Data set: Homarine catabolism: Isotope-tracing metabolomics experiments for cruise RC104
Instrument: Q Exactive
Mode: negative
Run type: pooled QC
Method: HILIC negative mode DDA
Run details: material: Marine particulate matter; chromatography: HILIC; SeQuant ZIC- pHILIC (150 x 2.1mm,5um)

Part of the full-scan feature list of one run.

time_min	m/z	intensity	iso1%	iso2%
2.08	193.0498	2.2e4	-	-
2.10	138.0184	3.5e4	-	-
2.10	228.1598	3.1e4	-	-
2.10	195.1019	2.9e4	-	-
2.10	91.0387	1.3e4	-	-
2.13	229.1550	5.6e4	-	-
2.13	375.1290	5.2e4	-	-
2.13	265.1571	1.9e4	-	-
2.13	187.1330	1.6e4	-	-
2.13	165.0547	1.5e4	-	-
2.13	272.0183	1.3e4	-	-
2.15	145.0507	6.4e4	-	-
2.15	193.1073	4.6e4	-	-
2.15	105.0544	2.9e4	-	-
2.15	236.1242	1.6e4	-	-
2.17	107.0431	4.9e4	-	-
2.17	133.0507	3.9e4	-	-
2.17	76.9867	2.7e4	-	-
2.17	180.0326	2.6e4	-	-
2.17	144.0555	1.7e4	-	-
2.17	451.3283	1.6e4	-	-
2.19	305.1238	4.5e4	-	-
2.19	150.0661	3.7e4	-	-
2.19	401.2399	3.3e4	-	-
2.19	514.3234	2.7e4	-	-
2.19	164.0342	2.1e4	-	-
2.19	117.0445	1.7e4	-	-
2.19	173.0069	1.6e4	-	-
2.19	189.1123	1.3e4	-	-
2.19	337.1652	1.2e4	-	-
2.21	367.2119	4.8e4	28	-
2.21	338.2445	4.0e4	-	-
2.21	212.1323	3.5e4	-	-
2.21	301.2016	3.3e4	-	-
2.21	213.0429	3.2e4	-	-
2.21	212.2376	2.7e4	-	-
2.21	300.1925	1.4e4	-	-
2.21	134.0058	1.2e4	-	-
2.24	145.0508	6.7e4	-	-
2.24	299.1859	3.4e4	-	-
2.24	179.0539	3.2e4	-	-
2.24	148.9998	2.0e4	-	-
2.24	337.1501	1.6e4	-	-
2.24	153.0182	1.3e4	-	-
2.24	153.0546	1.3e4	-	-
2.24	123.0803	1.2e4	-	-
2.26	241.0712	3.2e4	-	-
2.26	172.0144	2.4e4	-	-
2.26	189.0771	1.3e4	-	-
2.26	422.2056	1.2e4	-	-
2.26	135.0347	1.2e4	-	-
2.28	93.0176	3.5e4	-	-
2.28	163.0390	2.7e4	-	-
2.28	379.1152	2.2e4	-	-
2.28	160.0506	1.7e4	-	-
2.28	330.2030	1.3e4	-	-
2.31	105.0445	6.6e4	-	-
2.31	92.0203	4.6e4	-	-
2.31	214.1439	3.8e4	-	-
2.31	113.0595	2.7e4	-	-
2.31	135.0664	1.6e4	-	-
2.31	128.0341	1.3e4	-	-
2.33	159.0651	4.4e4	-	-
2.33	161.0808	3.6e4	-	-
2.33	149.0961	3.2e4	-	-
2.33	291.1083	2.8e4	-	-
2.33	431.1735	1.9e4	-	-
2.33	217.0708	1.2e4	-	-
2.35	173.1173	7.4e4	-	-
2.35	245.1025	5.7e4	-	-
2.35	181.0861	4.4e4	-	-
2.35	109.0646	2.9e4	-	-
2.35	211.0969	2.3e4	-	-
2.35	111.0438	2.1e4	-	-
2.35	357.2139	1.9e4	-	-
2.35	107.0489	1.8e4	-	-
2.35	61.0138	1.7e4	-	-
2.35	123.0439	1.5e4	-	-
2.38	115.0388	9.7e4	-	-
2.38	74.9894	5.2e4	-	-
2.38	293.1504	4.9e4	-	-
2.38	227.1394	3.9e4	-	-
2.38	351.1293	3.8e4	-	-
2.38	383.2070	3.8e4	-	-
2.38	217.1073	3.3e4	-	-
2.38	183.0654	3.3e4	-	-
2.38	341.1966	3.0e4	-	-
2.38	215.0919	2.8e4	-	-
2.38	137.0596	2.5e4	-	-
2.38	203.0917	2.5e4	-	-
2.38	238.1272	2.3e4	-	-
2.38	316.1252	2.3e4	-	-
2.38	127.0752	2.3e4	-	-
2.38	243.0869	1.6e4	-	-
2.38	337.3302	1.3e4	-	-
2.38	242.1392	1.3e4	-	-
2.39	159.1016	9.2e4	-	-
2.39	208.1097	9.0e4	-	-
2.39	143.0702	9.0e4	-	-
2.39	141.0545	8.9e4	-	-
2.39	61.1149	8.7e4	-	-
2.39	171.0652	8.2e4	-	-
2.39	185.0810	6.7e4	-	-
2.39	207.1020	6.7e4	-	-
2.39	93.0000	5.5e4	-	-
2.39	151.0390	5.4e4	-	-
2.39	187.0602	5.4e4	-	-
2.39	201.0761	4.9e4	-	-
2.39	195.0670	4.2e4	-	-
2.39	215.0993	4.0e4	-	-
2.39	83.0489	3.5e4	-	-
2.39	339.1806	3.5e4	-	-
2.39	179.0704	3.4e4	-	-
2.39	201.1123	3.3e4	-	-
2.39	311.1497	3.2e4	-	-
2.39	259.0820	3.0e4	-	-
2.39	231.1345	3.0e4	-	-
2.39	177.0183	3.0e4	-	-
2.39	313.1653	3.0e4	-	-
2.39	187.0967	3.0e4	-	-
2.39	381.1915	2.9e4	-	-
2.39	157.0499	2.9e4	-	-
2.39	355.1760	2.7e4	-	-
2.39	179.0340	2.6e4	-	-
2.39	257.1027	2.5e4	-	-
2.39	391.1605	2.5e4	-	-
2.39	255.1233	2.4e4	-	-
2.39	213.1125	2.3e4	-	-
2.39	239.0920	2.3e4	-	-
2.39	397.1860	2.0e4	-	-
2.39	272.1611	1.9e4	-	-
2.39	241.1076	1.9e4	-	-
2.39	111.0803	1.9e4	-	-
2.39	181.0496	1.9e4	-	-
2.39	169.0495	1.8e4	-	-
2.39	227.0555	1.8e4	-	-
2.39	141.0181	1.8e4	-	-
2.39	97.0282	1.7e4	-	-
2.39	185.0446	1.6e4	-	-
2.39	111.0075	1.6e4	-	-
2.39	139.0389	1.6e4	-	-
2.39	167.0322	1.5e4	-	-
2.39	99.0076	1.3e4	-	-
2.39	353.1602	1.3e4	-	-
2.39	277.1443	1.3e4	-	-
2.39	223.0967	1.2e4	-	-
2.42	178.0262	8.2e4	-	-
2.42	121.0507	8.2e4	-	-
2.42	148.0505	5.8e4	-	-
2.42	145.0508	5.7e4	-	-
2.42	163.0615	5.4e4	-	-
2.42	131.0351	5.3e4	-	-
2.42	134.0348	5.3e4	-	-
2.42	118.0398	5.2e4	-	-
2.42	357.0612	5.2e4	22	-
2.42	203.0554	2.9e4	-	-
2.42	97.0645	2.6e4	-	-
2.42	121.0395	2.5e4	-	-
2.42	175.0615	2.2e4	-	-
2.42	66.0084	2.2e4	-	-
2.42	188.0919	1.9e4	-	-
2.42	149.0457	1.7e4	-	-
2.42	61.0197	1.6e4	-	-
2.42	127.0501	1.6e4	-	-
2.42	269.1029	1.6e4	-	-
2.42	123.0187	1.5e4	-	-
2.42	99.0438	1.2e4	-	-
2.42	156.0556	1.2e4	-	-
2.42	160.0617	1.2e4	-	-
2.44	245.0662	6.0e4	-	-
2.44	361.1500	4.1e4	-	-
2.44	61.0026	1.5e4	-	-
2.44	94.9917	1.2e4	-	-
2.46	74.9925	9.5e4	-	-
2.46	180.0705	5.9e4	-	-
2.46	130.0398	5.0e4	-	-
2.46	212.1311	3.6e4	-	-
2.46	143.9144	2.9e4	-	-
2.46	108.0191	2.3e4	-	-
2.46	132.8666	2.1e4	-	-
2.46	212.0257	1.7e4	-	-
2.49	169.9278	1.2e4	-	-
2.51	98.9544	7.7e4	-	-
2.51	109.0093	5.8e4	-	-
2.51	186.1127	5.0e4	-	-
2.51	212.2381	2.2e4	-	-
2.51	312.9013	1.6e4	-	-
2.51	152.0342	1.4e4	-	-
2.51	138.9403	1.3e4	-	-
2.51	170.0813	1.2e4	-	-
2.53	61.0255	1.8e4	-	-
2.53	127.8961	1.2e4	-	-
2.55	180.9571	3.7e4	-	-
2.55	125.8990	2.8e4	-	-
2.55	117.0544	2.3e4	-	-
2.55	173.0446	2.1e4	-	-
2.55	212.1231	1.8e4	-	-
2.57	61.1150	9.6e4	-	-
2.57	115.0056	1.2e4	-	-
2.59	140.9644	3.1e4	-	-
2.59	90.0084	1.9e4	-	-
2.59	156.9954	1.8e4	-	-
2.59	101.0343	1.6e4	-	-
2.61	75.9933	1.2e4	-	-
2.66	92.0241	9.5e4	-	-
2.66	120.0554	8.0e4	-	-
2.66	134.0348	5.2e4	-	-
2.66	148.0505	5.2e4	-	-
2.66	110.0347	4.6e4	-	-
2.66	124.0504	4.4e4	-	-
2.66	107.0238	4.3e4	-	-
2.66	163.0615	4.1e4	-	-
2.66	157.0510	4.0e4	-	-
2.66	162.0662	3.0e4	-	-
2.66	144.0556	2.9e4	-	-
2.66	108.0554	2.9e4	-	-
2.66	246.9294	2.7e4	-	-
2.66	146.0712	2.7e4	-	-
2.66	121.0395	2.6e4	-	-
2.66	177.0772	2.2e4	-	-
2.66	172.0618	2.1e4	-	-
2.66	175.0616	2.1e4	-	-
2.66	116.0242	1.8e4	-	-
2.66	135.0664	1.7e4	-	-
2.66	198.0778	1.7e4	-	-
2.66	110.0428	1.5e4	-	-
2.66	162.0775	1.5e4	-	-
2.66	158.9335	1.5e4	-	-
2.66	182.9304	1.5e4	-	-
2.66	119.0602	1.5e4	-	-
2.66	135.0552	1.4e4	-	-
2.66	157.0108	1.2e4	-	-
2.68	294.9031	5.4e4	-	-
2.68	122.0316	4.1e4	-	-
2.68	94.0285	2.8e4	-	-
2.68	416.8413	1.2e4	-	-
2.71	61.0166	8.4e4	-	-
2.71	186.0776	3.3e4	-	-
2.71	147.0665	3.1e4	-	-
2.71	61.9980	2.7e4	-	-
2.71	162.9019	1.8e4	-	-
2.71	149.0458	1.6e4	-	-
2.71	94.9125	1.5e4	-	-
2.73	61.0170	9.0e4	-	-
2.73	130.0398	5.4e4	-	-
2.73	118.0398	4.9e4	-	-
2.73	134.0712	2.3e4	-	-
2.73	160.0506	1.4e4	-	-
2.75	123.9008	6.2e4	-	-
2.75	96.9869	1.5e4	-	-
2.77	133.0508	4.3e4	-	-
2.77	194.9050	3.9e4	-	-
2.77	133.0858	2.0e4	-	-
2.79	334.8958	3.7e4	-	-
2.79	95.0237	3.6e4	-	-
2.79	138.0661	2.5e4	-	-
2.79	350.8695	1.6e4	-	-
2.79	113.0343	1.6e4	-	-
2.81	61.0167	8.8e4	-	-
2.81	65.0132	4.9e4	-	-
2.81	211.9117	3.9e4	-	-
2.81	211.0665	1.3e4	-	-
2.81	222.9141	1.3e4	-	-
2.81	116.0785	1.2e4	-	-
2.83	113.0231	4.2e4	-	-
2.83	189.0171	1.5e4	-	-
2.85	212.0173	4.1e4	-	-
2.85	156.9420	2.1e4	-	-
2.85	103.9976	1.6e4	-	-
2.88	141.0002	7.7e4	-	-
2.88	114.9334	2.3e4	-	-
2.88	118.9256	1.2e4	-	-
2.90	105.9346	4.0e4	-	-
2.90	272.0183	1.8e4	-	-
2.92	211.2793	4.4e4	-	-
2.92	400.8672	2.3e4	-	-
2.92	98.9325	1.3e4	-	-
2.95	61.0166	8.2e4	-	-
2.95	212.8740	5.5e4	-	-
2.95	96.9684	5.4e4	-	-
2.95	61.9980	2.7e4	-	-
2.95	127.0024	2.5e4	-	-
2.95	268.9240	1.2e4	-	-
2.97	125.0344	9.3e4	-	-
2.97	99.9244	2.3e4	-	-
2.97	310.8772	1.8e4	-	-
2.97	265.1570	1.7e4	-	-
2.97	101.0231	1.5e4	-	-
2.97	154.9975	1.2e4	-	-
3.01	152.9852	3.7e4	-	-
3.01	277.1441	1.2e4	-	-
3.03	61.0362	3.3e4	-	-
3.03	199.0969	1.5e4	-	-
3.03	211.7864	1.4e4	-	-
3.05	204.9123	4.2e4	-	-
3.07	145.0506	5.1e4	-	-
3.07	157.0509	2.6e4	-	-
3.07	292.1915	2.6e4	-	-
3.07	61.0137	1.5e4	-	-
3.07	144.0555	1.4e4	-	-
3.09	133.0508	3.5e4	-	-
3.09	131.0350	2.7e4	-	-
3.09	167.0703	1.3e4	-	-
3.14	201.1237	2.6e4	-	-
3.16	61.1146	8.6e4	-	-
3.18	212.8740	5.0e4	-	-
3.18	211.2788	4.9e4	-	-
3.18	212.0175	4.1e4	-	-
3.18	124.0503	3.6e4	-	-
3.18	163.0615	3.0e4	-	-
3.18	281.2482	2.0e4	-	-
3.18	212.1226	1.7e4	-	-
3.21	145.0507	6.7e4	-	-
3.21	107.0431	3.8e4	-	-
3.21	158.0893	1.3e4	-	-
3.21	146.0712	1.3e4	-	-
3.23	173.0824	2.2e4	-	-
3.23	93.0444	2.1e4	-	-
3.23	134.0711	2.1e4	-	-
3.23	212.0261	1.5e4	-	-
3.23	149.0458	1.2e4	-	-
3.23	84.0271	1.2e4	-	-
3.25	61.0169	4.8e4	-	-
3.25	212.0184	3.1e4	-	-
3.25	61.0047	1.6e4	-	-
3.27	212.0251	1.8e4	-	-
3.27	134.8934	1.6e4	-	-
3.27	312.0109	1.5e4	-	-
3.30	212.1320	3.9e4	-	-
3.30	145.0507	2.6e4	-	-
3.30	156.0556	1.3e4	-	-
3.36	133.9905	9.5e4	-	-
3.36	153.0182	1.7e4	-	-
3.36	128.0341	1.3e4	-	-
3.38	61.0361	2.5e4	-	-
3.38	61.0198	1.9e4	-	-
3.38	151.0058	1.6e4	-	-
3.38	189.0760	1.4e4	-	-
3.41	61.0166	7.7e4	-	-
3.41	196.9098	3.5e4	-	-
3.41	126.9516	1.2e4	-	-
3.43	126.9038	1.7e4	-	-
3.45	132.0191	1.4e4	-	-
3.47	88.0390	4.7e4	-	-
3.47	121.0394	2.0e4	-	-
3.49	61.1150	8.0e4	-	-
3.49	211.2792	4.3e4	-	-
3.49	212.1306	3.6e4	-	-
3.49	186.0775	2.5e4	-	-
3.49	147.0664	2.0e4	-	-
3.49	108.0190	1.6e4	-	-
3.49	135.0664	1.2e4	-	-
3.52	145.0508	5.6e4	-	-
3.52	92.0240	5.5e4	-	-
3.52	138.0661	3.0e4	-	-
3.52	76.9867	1.8e4	-	-
3.54	120.0554	6.5e4	-	-
3.54	105.0444	6.0e4	-	-
3.54	131.0351	4.6e4	-	-
3.54	130.0398	3.8e4	-	-
3.54	133.0508	3.8e4	-	-
3.54	159.0664	3.4e4	-	-
3.54	96.0554	3.3e4	-	-
3.54	157.0508	2.8e4	-	-
3.54	162.0663	2.2e4	-	-
3.54	90.0084	2.0e4	-	-
3.54	234.0694	1.9e4	-	-
3.54	177.0772	1.5e4	-	-
3.54	175.0616	1.4e4	-	-
3.54	116.0241	1.4e4	-	-
3.56	143.0338	1.7e4	-	-
3.56	61.0033	1.4e4	-	-
3.58	212.0172	3.6e4	-	-
3.58	265.1571	1.4e4	-	-
3.60	136.9902	6.0e4	-	-
3.60	186.1127	4.1e4	-	-
3.60	215.0552	2.1e4	-	-
3.60	231.1344	1.5e4	-	-
3.63	96.9761	8.2e4	-	-
3.63	118.0398	4.3e4	-	-
3.63	121.0507	3.6e4	-	-
3.63	159.0661	2.3e4	-	-
3.63	297.1526	1.6e4	-	-
3.65	173.0445	2.1e4	-	-
3.65	211.7861	1.4e4	-	-
3.65	191.0552	1.3e4	-	-
3.65	250.0363	1.3e4	-	-
3.67	88.0471	1.8e4	-	-
3.67	160.0141	1.3e4	-	-
3.70	141.0001	6.7e4	-	-
3.70	148.9231	3.3e4	-	-
3.70	61.0360	3.2e4	-	-
3.70	178.0170	1.9e4	-	-
3.70	158.9553	1.6e4	-	-
3.70	236.1242	1.5e4	-	-
3.70	123.0187	1.3e4	-	-
3.72	145.0131	1.4e4	-	-
3.72	115.0055	1.2e4	-	-
3.74	212.2361	3.0e4	-	-
3.75	150.9212	2.8e4	-	-
